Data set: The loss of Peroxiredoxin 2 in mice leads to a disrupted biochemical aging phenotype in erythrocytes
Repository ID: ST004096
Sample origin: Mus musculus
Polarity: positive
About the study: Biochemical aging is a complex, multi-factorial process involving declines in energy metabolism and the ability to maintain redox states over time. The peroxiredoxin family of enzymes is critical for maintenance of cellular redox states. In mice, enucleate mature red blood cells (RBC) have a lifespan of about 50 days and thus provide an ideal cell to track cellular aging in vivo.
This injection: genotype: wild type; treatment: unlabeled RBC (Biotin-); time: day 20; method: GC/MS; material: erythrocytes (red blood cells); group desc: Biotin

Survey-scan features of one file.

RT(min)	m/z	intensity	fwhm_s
17.05	328.2	7.0e4	4
17.06	119.0	1.2e5	1
17.06	146.4	1.3e5	3
17.06	431.3	6.5e4	1
17.07	86.9	6.9e4	1
17.07	103.1	6.5e4	2
17.07	340.2	1.6e5	2
17.07	132.2	1.2e5	3
17.08	265.2	1.7e5	4
17.08	195.1	1.0e5	1
17.08	135.3	9.0e4	3
17.08	121.1	7.3e4	2
17.08	356.4	6.4e4	1
17.08	415.3	6.2e4	2
17.08	250.5	6.7e4	1
17.09	355.2	1.6e5	11
17.09	279.7	7.2e4	3
17.09	194.1	6.8e4	2
17.10	280.1	1.0e5	2
17.10	253.2	6.7e4	3
17.10	279.1	6.3e4	2
17.10	96.3	9.3e4	2
17.10	430.2	8.8e4	3
17.11	265.1	1.3e5	2
17.11	72.1	1.5e5	2
17.13	268.3	6.4e4	4
17.13	343.1	1.6e5	4
17.13	326.1	8.9e4	3
17.13	340.1	7.0e4	2
17.13	339.2	1.1e5	2
17.14	280.3	1.3e5	3
17.14	249.1	8.6e4	8
17.14	222.3	8.4e4	5
17.14	356.1	7.7e4	4
17.15	210.2	8.3e4	2
17.15	311.1	7.1e4	1
17.16	253.0	7.0e4	2
17.16	205.3	1.9e5	8
17.16	204.1	9.6e4	6
17.16	195.2	7.5e4	3
17.16	96.9	6.2e4	3
17.16	402.1	6.1e4	1
17.17	96.1	2.7e5	4
17.17	119.3	8.1e4	1
17.18	146.0	8.8e4	2
17.18	117.0	7.5e4	2
17.18	135.1	1.0e5	8
17.18	197.1	1.0e5	3
17.18	326.2	7.9e4	2
17.18	219.1	7.3e4	2
17.18	203.8	6.7e4	2
17.18	103.2	6.4e4	2
17.19	118.8	9.9e4	3
17.19	340.0	6.6e4	3
17.19	134.6	6.4e4	2
17.20	264.9	7.9e4	3
17.21	55.1	8.9e4	1
17.21	97.0	7.4e4	2
17.21	266.1	6.4e4	4
17.21	95.7	1.8e5	3
17.21	415.1	9.3e4	3
17.21	269.1	6.3e4	2
17.21	251.2	9.7e4	1
17.22	340.4	2.0e5	2
17.22	431.1	7.7e4	1
17.23	206.0	1.9e5	2
17.23	205.1	1.4e5	7
17.23	356.2	1.0e5	1
17.23	190.2	7.8e4	2
17.23	280.0	7.7e4	2
17.23	203.2	7.3e4	3
17.23	134.1	6.5e4	3
17.23	401.0	6.5e4	1
17.23	253.2	6.3e4	3
17.23	429.2	1.9e5	7
17.23	284.2	8.9e4	1
17.24	328.1	7.5e4	10
17.24	69.1	6.4e4	1
17.25	280.4	1.1e5	1
17.25	71.3	7.5e4	2
17.25	197.2	7.2e4	2
17.25	295.1	6.7e4	4
17.26	313.4	6.3e4	2
17.26	194.1	6.3e4	5
17.26	252.9	7.7e4	4
17.27	190.0	9.0e4	3
17.27	401.1	8.4e4	2
17.27	121.0	6.9e4	2
17.27	338.9	6.2e4	1
17.27	77.1	7.0e4	8
17.27	165.1	6.6e4	2
17.28	206.0	2.3e5	2
17.28	340.0	6.9e4	2
17.28	78.1	6.1e4	2
17.28	279.1	7.8e4	2
17.28	103.1	7.6e4	2
17.28	163.0	6.3e4	3
17.29	149.1	8.0e4	2
17.29	69.2	6.8e4	1
17.30	415.1	1.0e5	7
17.30	134.4	9.1e4	2
17.30	145.4	8.5e4	3
17.30	197.2	6.9e4	2
17.30	204.5	9.7e4	2
17.30	132.1	6.1e4	1
17.31	354.8	1.1e5	5
17.31	249.3	7.3e4	4
17.31	133.1	1.9e5	2
17.31	55.1	9.9e4	1
17.33	221.1	1.7e5	10
17.33	146.1	9.8e4	6
17.33	103.1	6.8e4	3
17.33	222.2	6.4e4	5
17.34	205.6	1.5e5	3
17.34	223.1	7.7e4	2
17.34	119.1	1.1e5	7
17.34	326.0	7.6e4	5
17.34	265.0	1.3e5	7
17.34	329.0	6.6e4	1
17.35	95.7	1.3e5	1
17.35	69.1	1.0e5	1
17.35	195.1	7.9e4	1
17.35	269.2	6.7e4	2
17.35	105.1	6.2e4	2
17.35	489.2	6.1e4	1
17.35	280.1	1.5e5	1
17.35	179.0	7.6e4	2
17.35	268.2	6.9e4	3
17.35	284.0	6.4e4	4
17.36	132.9	1.6e5	5
17.36	355.2	1.8e5	11
17.36	356.1	7.2e4	2
17.36	503.1	6.3e4	1
17.36	325.0	1.8e5	10
17.36	177.1	1.0e5	4
17.36	251.1	7.9e4	4
17.37	192.4	1.3e5	2
17.38	295.0	9.8e4	2
17.38	264.8	1.0e5	1
17.38	429.5	1.0e5	2
17.38	210.1	8.8e4	2
17.39	326.2	7.5e4	3
17.39	86.9	7.3e4	2
17.39	134.1	6.3e4	2
17.39	312.5	8.3e4	1
17.40	206.1	2.4e5	4
17.40	66.3	7.0e4	1
17.40	203.8	6.2e4	2
17.40	265.1	1.8e5	3
17.40	249.1	1.2e5	1
17.40	97.0	1.0e5	2
17.40	197.2	8.4e4	1
17.41	429.1	1.6e5	5
17.41	194.1	7.8e4	7
17.41	313.4	6.1e4	1
17.41	312.2	1.3e5	2
17.41	163.1	6.4e4	2
17.41	328.1	6.0e4	3
17.41	129.1	1.2e5	2
17.41	145.5	7.8e4	3
17.41	269.1	7.2e4	4
17.41	102.8	6.6e4	2
17.42	72.2	1.9e5	2
17.43	177.1	9.0e4	3
17.43	220.5	8.7e4	2
17.43	165.0	7.4e4	3
17.43	190.3	7.5e4	2
17.43	149.1	7.4e4	7
17.43	58.8	6.8e4	2
17.43	204.1	6.6e4	2
17.43	222.1	6.1e4	5
17.44	400.2	6.1e4	1
17.44	131.1	8.7e4	2
17.44	119.3	8.3e4	2
17.44	268.1	6.7e4	2
17.45	146.2	8.3e4	2
17.45	252.8	6.9e4	1
17.45	356.1	8.6e4	4
17.45	117.1	6.6e4	6
17.46	135.1	1.3e5	2
17.46	197.2	6.1e4	3
17.46	280.5	1.8e5	2
17.46	284.2	1.0e5	1
17.46	132.4	6.7e4	2
17.47	77.1	7.6e4	2
17.47	323.3	6.4e4	1
17.48	431.1	1.3e5	1
17.48	295.3	6.4e4	2
17.48	325.8	1.1e5	1
17.48	71.1	8.5e4	3
17.48	197.1	7.2e4	3
17.49	416.2	6.7e4	2
17.49	328.0	6.0e4	3
17.49	417.1	6.0e4	1
17.49	239.3	7.1e4	2
17.50	340.1	9.0e4	1
17.50	279.1	8.4e4	1
17.50	67.1	7.4e4	1
17.50	219.1	6.4e4	3
17.51	132.2	8.7e4	2
